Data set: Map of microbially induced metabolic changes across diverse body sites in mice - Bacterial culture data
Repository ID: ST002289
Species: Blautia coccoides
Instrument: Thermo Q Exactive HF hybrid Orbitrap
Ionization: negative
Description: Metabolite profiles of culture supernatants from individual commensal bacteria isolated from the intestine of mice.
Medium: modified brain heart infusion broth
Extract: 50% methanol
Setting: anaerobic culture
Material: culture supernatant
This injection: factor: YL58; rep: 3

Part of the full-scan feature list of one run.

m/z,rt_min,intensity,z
183.933,9.22,5.9e4,-
101.941,9.22,2.9e4,-
100.952,9.22,2.2e4,1
83.930,9.22,1.3e4,-
115.897,9.23,1.8e4,-
142.928,9.26,9.7e4,-
331.106,9.27,2.1e4,-
100.914,9.27,2.0e4,-
146.927,9.27,2.0e4,-
155.873,9.27,1.3e4,-
114.934,9.28,3.4e4,-
101.941,9.28,2.7e4,-
98.972,9.28,1.0e4,-
100.926,9.32,6.5e4,-
115.897,9.33,1.3e4,-
129.936,9.34,3.2e4,1
100.926,9.36,6.4e4,-
114.934,9.36,3.4e4,-
189.920,9.36,2.6e4,-
115.943,9.36,1.7e4,1
144.955,9.36,1.0e4,-
146.921,9.40,5.4e4,1
331.106,9.40,2.0e4,1
115.944,9.40,1.7e4,-
158.900,9.40,1.4e4,-
100.926,9.41,5.5e4,-
128.928,9.45,3.4e4,-
132.900,9.45,3.0e4,-
117.924,9.45,2.1e4,-
100.914,9.45,2.1e4,-
144.891,9.45,1.0e4,-
135.894,9.46,6.4e4,1
312.835,9.46,4.5e4,-
116.035,9.46,3.6e4,-
97.931,9.46,2.8e4,-
100.952,9.46,2.1e4,-
115.943,9.46,1.7e4,-
146.927,9.46,1.6e4,-
113.988,9.46,1.4e4,-
83.930,9.47,1.4e4,-
